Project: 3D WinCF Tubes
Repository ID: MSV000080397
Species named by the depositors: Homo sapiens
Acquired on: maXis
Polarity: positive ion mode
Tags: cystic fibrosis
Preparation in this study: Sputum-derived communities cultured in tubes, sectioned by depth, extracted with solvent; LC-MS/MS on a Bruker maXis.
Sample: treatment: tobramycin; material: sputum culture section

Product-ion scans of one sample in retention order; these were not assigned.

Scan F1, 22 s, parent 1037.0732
strong (>30%): 922.007 116.068
medium (5-30%): 1011.616 937.171 924.030 923.018 885.784 800.293 795.358 726.275 706.393 670.819 587.363 188.020 175.117 133.094 117.068 114.890

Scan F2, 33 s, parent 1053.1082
strong (>30%): 922.008
medium (5-30%): 923.015 220.036 138.087 132.097
weak (<5%): 924.014 921.916 694.377 654.581 613.244 242.011 204.062 177.023 154.076 134.100 121.060 114.889

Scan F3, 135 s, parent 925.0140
strong (>30%): 922.011
medium (5-30%): 923.009 922.168 802.850 767.772 688.732
weak (<5%): 890.210 812.902 800.632 757.933 722.520 704.635 700.652 562.008 559.964 512.011 380.205 266.120

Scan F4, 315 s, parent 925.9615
strong (>30%): 923.016 922.008
medium (5-30%): 924.018 872.493 830.853 786.034 714.224 668.921 638.221 632.764 613.323 560.599 523.018 506.922 361.127 329.128 250.179 215.135

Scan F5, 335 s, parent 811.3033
strong (>30%): 425.134
medium (5-30%): 514.768 510.137 467.162 426.138 421.493 382.228 364.179 282.288 254.827 237.127 226.047 223.056 184.073 178.139 176.026 134.995 115.034

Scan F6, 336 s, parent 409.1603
strong (>30%): 409.160
medium (5-30%): 407.486 396.905 309.186 289.107 277.926 243.212 202.120 202.111 185.080 184.069 158.923 139.990 121.100 120.059 106.074 93.062 84.081

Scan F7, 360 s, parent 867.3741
strong (>30%): 454.168 453.165
medium (5-30%): 456.175 455.169 438.203 437.187 263.113 203.105
weak (<5%): 809.641 734.750 663.990 630.842 435.842 401.222 334.023 294.823 253.088 137.133

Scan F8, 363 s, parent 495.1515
strong (>30%): 437.195
medium (5-30%): 440.847 440.204 438.195 432.179 372.028 367.186 307.960 303.113 275.113 260.937 253.107 206.885 177.058 163.049 133.064 113.059 84.079

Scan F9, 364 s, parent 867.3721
strong (>30%): 454.171 453.167
medium (5-30%): 455.166
weak (<5%): 456.172

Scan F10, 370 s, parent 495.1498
strong (>30%): 438.195 437.192
medium (5-30%): 491.343 438.251 384.789 304.129 276.893 274.184 263.235 249.116 185.077 184.073 171.037 157.029 150.063 135.085 122.030 91.061

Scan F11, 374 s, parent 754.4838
strong (>30%): 437.190
medium (5-30%): 640.107 637.349 582.350 556.156 474.105 441.223 440.196 439.196 438.759 438.258 438.194 435.844 341.236 184.072 169.838 138.908 120.965

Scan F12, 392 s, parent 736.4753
strong (>30%): 438.197 437.190 184.072
medium (5-30%): 576.479 547.354 475.196 472.340 448.784 371.956 361.170 360.037 301.212 203.006 185.075 176.871 176.065 166.933 97.895

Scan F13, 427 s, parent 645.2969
strong (>30%): 645.295 466.234 465.234 286.989
medium (5-30%): 608.303 527.077 467.240 367.315 351.309 341.304 305.770 269.977 251.166 211.043 210.962 188.094 120.072 95.083

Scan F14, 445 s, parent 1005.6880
strong (>30%): 525.369 524.372
medium (5-30%): 834.601 547.448 547.362 546.348 526.384 526.282 509.388 497.408 482.320 104.102
weak (<5%): 726.588 697.232 524.293 184.071 112.045 103.124

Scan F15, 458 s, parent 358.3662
strong (>30%): 358.367
medium (5-30%): 341.352 340.351 338.298 331.919 314.325 293.278 272.718 271.082 264.269 184.070 179.969 149.066 140.959 128.058 125.026 106.083 105.114

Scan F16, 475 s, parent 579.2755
strong (>30%): 579.274
medium (5-30%): 576.440 562.251 561.265 304.218 251.179 191.111 184.066 173.118 171.081 154.978 143.056 124.997 121.094 120.092 111.114 92.054 90.974

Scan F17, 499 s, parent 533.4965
strong (>30%): 278.244
medium (5-30%): 530.258 480.267 396.343 395.364 395.332 349.259 343.219 319.271 307.115 306.128 279.194 272.176 261.259 196.084 165.069 138.087 109.097

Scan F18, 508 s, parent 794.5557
strong (>30%): 739.468 737.473 635.520 618.508 617.517 613.483 535.435 184.071
medium (5-30%): 659.443 658.439 655.559 614.472 606.554 537.439 536.440 482.328 342.301 341.299

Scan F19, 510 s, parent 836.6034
strong (>30%): 184.071
medium (5-30%): 836.595 833.587 818.580 780.581 780.554 777.597 658.530 653.582 575.502 517.397 450.276 186.077 184.011 146.979 86.093 78.080 76.893

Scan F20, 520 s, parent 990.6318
strong (>30%): 354.334 336.324 212.198
medium (5-30%): 656.319 655.310 637.311 599.248 369.180 356.341 355.336 337.320 319.300 302.289 254.247 228.193 225.186 184.072 175.148

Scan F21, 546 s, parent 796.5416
strong (>30%): 184.072
medium (5-30%): 796.553 782.556 781.100 740.461 738.477 737.478 735.460 615.503 613.535 613.482 611.496 535.435 266.180 221.175 192.140 162.951 98.982

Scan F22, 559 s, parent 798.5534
strong (>30%): 184.072
medium (5-30%): 796.552 784.574 782.565 780.547 751.443 737.459 661.606 659.588 657.502 613.479 367.430 341.303 264.265 185.075 146.978 95.089 86.094

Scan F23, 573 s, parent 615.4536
strong (>30%): 177.107 133.083
medium (5-30%): 578.522 577.518 447.353 339.297 317.689 252.153 221.135 215.161 199.127 188.101 183.208 166.094 155.096 144.070 107.074 89.057

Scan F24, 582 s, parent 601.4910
strong (>30%): 266.171
medium (5-30%): 601.482 598.907 479.379 461.333 455.349 358.342 358.307 267.208 267.172 191.109 133.088 123.078 95.077 89.058 85.952 81.070 74.986

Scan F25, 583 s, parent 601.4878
strong (>30%): 266.171
medium (5-30%): 601.487 599.688 569.589 540.429 441.372 339.198 276.160 267.173 239.180 156.126 152.089 133.062 123.095 110.844 101.069 89.056 85.098

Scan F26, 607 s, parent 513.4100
strong (>30%): 513.407
medium (5-30%): 481.391 405.193 387.813 283.167 256.264 254.256 249.137 221.130 191.168 172.859 162.051 161.098 144.101 142.934 125.055 101.069 89.054

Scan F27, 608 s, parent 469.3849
strong (>30%): 469.384
medium (5-30%): 467.539 466.336 434.322 414.287 388.424 265.070 240.155 239.139 227.186 225.112 200.045 193.122 133.080 132.100 132.078 107.049 94.068

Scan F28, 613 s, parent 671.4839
strong (>30%): 671.490 669.467
medium (5-30%): 668.640 470.381 401.215 391.243 375.246 353.216 351.246 349.230 339.284 239.247 217.181 191.098 125.081 107.045 94.026 88.048

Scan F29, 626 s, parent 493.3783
strong (>30%): 451.331 434.326 433.320 405.323 365.168
medium (5-30%): 454.323 452.331 406.324 389.370 310.109 309.105 256.226 254.042 253.041 251.053 247.287 195.086 149.137

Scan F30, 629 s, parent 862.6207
strong (>30%): 725.555 520.507 264.267 184.071
medium (5-30%): 794.526 780.545 682.560 544.381 522.523 521.506 503.494 265.266 264.954 247.243 221.136 178.115 146.979 131.029

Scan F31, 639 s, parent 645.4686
strong (>30%): 645.465
medium (5-30%): 643.517 631.546 507.357 392.250 389.225 369.250 334.201 333.199 314.265 313.271 305.239 239.235 229.136 227.127 221.130 181.134 168.102

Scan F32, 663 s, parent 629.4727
strong (>30%): 629.475
medium (5-30%): 611.437 573.577 564.502 563.472 535.436 532.528 430.352 429.383 319.268 319.229 300.058 288.836 256.245 252.201 171.102 121.101 107.082

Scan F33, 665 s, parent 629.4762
strong (>30%): 629.479
medium (5-30%): 627.452 560.937 526.482 416.340 376.345 375.239 359.032 339.291 297.077 283.256 262.215 221.232 204.099 178.124 174.054 166.098 93.067

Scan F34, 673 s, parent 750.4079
strong (>30%): 711.382 709.381
medium (5-30%): 748.503 747.608 713.001 712.363 710.387 607.565 549.512 462.363 337.407 283.265 242.283 229.103 184.072 180.966 127.147 108.008

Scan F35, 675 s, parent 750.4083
strong (>30%): 711.380 710.385 709.382
medium (5-30%): 713.347 712.383 709.482 619.654 588.591 580.320 565.475 264.263 243.231 231.762 227.062 162.994 132.982 119.081 87.043

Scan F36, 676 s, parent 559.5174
strong (>30%): 559.521
medium (5-30%): 544.454 458.282 450.375 403.325 361.141 312.299 243.166 241.214 219.070 207.120 206.814 177.109 172.084 148.078 147.009 90.971 89.058

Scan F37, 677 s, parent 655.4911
strong (>30%): 655.494
medium (5-30%): 653.564 614.455 599.500 589.550 589.508 588.546 573.502 385.177 375.256 340.387 321.236 317.219 268.960 261.218 233.035 201.193 115.089

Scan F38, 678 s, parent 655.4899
strong (>30%): 655.488 588.533
medium (5-30%): 495.447 399.354 393.292 355.305 312.297 263.856 241.208 210.115 187.096 176.071 152.023 149.101 136.058 131.034 113.068 95.085

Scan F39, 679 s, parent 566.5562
strong (>30%): 310.308 282.277 264.267
medium (5-30%): 548.527 327.383 327.336 312.308 311.312 309.323 300.308 299.303 283.280 281.289 265.273 252.266 236.235 162.989 162.056

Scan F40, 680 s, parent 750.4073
strong (>30%): 711.380 710.383 709.381
medium (5-30%): 750.404 713.373 712.381 710.454 184.074
weak (<5%): 748.561 747.490 687.463 506.500 265.276 216.919 149.130 146.981 145.084 127.089

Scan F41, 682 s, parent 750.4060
strong (>30%): 711.380 710.380 709.381
medium (5-30%): 747.488 725.546 712.381 689.624 184.070
weak (<5%): 693.347 679.422 606.616 496.970 420.409 336.914 265.282 190.019 164.001 146.977

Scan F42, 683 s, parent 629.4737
strong (>30%): 629.473
medium (5-30%): 627.496 359.306 351.246 351.213 330.259 322.337 309.169 293.200 250.049 246.017 187.142 186.085 163.113 144.080 109.103 95.079 81.068

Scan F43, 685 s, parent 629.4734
strong (>30%): 629.477
medium (5-30%): 626.343 586.142 572.944 546.179 373.232 334.248 319.222 316.259 313.270 311.298 302.280 300.086 299.298 269.263 177.110 161.015 95.085

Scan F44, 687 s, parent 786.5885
strong (>30%): 184.071
medium (5-30%): 786.594 784.586 784.034 783.680 782.558 723.502 601.512 600.497 291.216 242.285 203.133 185.075 177.106 160.150 146.977 117.091 68.048

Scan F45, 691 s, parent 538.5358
strong (>30%): 300.062 299.306 299.058 283.279 282.277 281.050 262.247 221.083 149.042 147.062
medium (5-30%): 536.517 417.035 415.036 344.980 300.300 282.047 281.292 263.255

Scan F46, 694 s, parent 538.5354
strong (>30%): 299.064 282.276
medium (5-30%): 430.398 416.035 344.979 302.060 301.057 299.302 283.278 282.046 281.290 281.050 265.019 264.267 263.261 221.081 147.061 133.956

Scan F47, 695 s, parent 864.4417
strong (>30%): 864.439 843.447 812.514 796.532 788.866 735.598 574.297 510.354 459.303 428.248 315.935 275.144 233.174 198.861 133.067 120.083 119.083 117.088

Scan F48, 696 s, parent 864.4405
strong (>30%): 864.441
medium (5-30%): 859.777 844.446 838.581 781.602 726.560 725.570 601.065 429.244 428.259 396.234 235.200 220.142 203.134 145.048 139.080 129.053 86.095

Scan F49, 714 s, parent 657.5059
strong (>30%): 657.506
medium (5-30%): 320.227 319.220 265.248 217.057
weak (<5%): 654.635 599.117 573.653 545.046 480.425 403.776 340.287 339.283 338.271 317.211 267.277 266.270 223.080

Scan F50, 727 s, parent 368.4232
strong (>30%): 368.422
medium (5-30%): 366.379 347.248 325.327 324.325 232.082 213.090 212.096 205.845 191.174 176.149 175.140 145.096 135.111 132.096 131.086 105.063 86.100

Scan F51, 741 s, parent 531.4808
strong (>30%): 531.481
medium (5-30%): 529.554 528.539 501.351 484.960 438.183 313.172 281.293 278.934 264.297 229.948 227.111 226.956 201.053 182.973 105.065 90.972 87.975

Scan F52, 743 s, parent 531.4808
strong (>30%): 531.478
medium (5-30%): 529.539 324.903 298.086 277.153 269.241 255.122 248.149 221.857 207.110 193.105 189.019 184.088 164.155 151.094 121.039 105.016 91.050

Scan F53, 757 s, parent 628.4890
strong (>30%): 561.501 560.499
medium (5-30%): 575.340 562.500 560.997 560.817 559.294 459.141 347.042 346.276 338.275 337.276 323.309 314.277 243.181 189.037 162.050 82.940

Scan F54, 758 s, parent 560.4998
strong (>30%): 560.498
medium (5-30%): 173.071 135.009 87.041
weak (<5%): 516.321 512.736 503.929 480.982 437.249 341.931 264.224 242.840 225.220 220.020 209.123 128.953 125.024 97.094

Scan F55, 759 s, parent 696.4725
strong (>30%): 560.500
medium (5-30%): 694.612 643.522 639.379 636.537 633.499 562.510 561.500 561.100 560.576 518.365 469.231 426.134 420.894 383.324 229.142 175.135 87.038

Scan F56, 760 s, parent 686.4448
strong (>30%): 560.497
medium (5-30%): 684.687 684.584 666.633 639.335 562.502 561.505 559.477 484.972 451.451 359.028 350.216 319.226 271.145 202.942 141.089 101.060 97.059

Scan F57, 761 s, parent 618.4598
strong (>30%): 561.504 560.499
medium (5-30%): 616.573 599.604 594.406 563.504 562.521 537.273 383.356 362.006 291.199 264.263 231.157 223.089 173.118 160.073 107.080 97.063

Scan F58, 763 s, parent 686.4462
strong (>30%): 561.506 560.499
medium (5-30%): 684.616 684.593 562.511 458.314 450.450 336.367 317.200 285.242 233.168 206.128 205.099 177.103 175.131 159.061 148.090 87.045

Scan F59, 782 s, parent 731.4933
strong (>30%): 687.442 686.438
medium (5-30%): 689.447 688.446 687.560 687.516 686.134 685.439 663.460 592.938 235.090 186.080 184.071 152.936
weak (<5%): 455.302 299.177 145.084 133.081
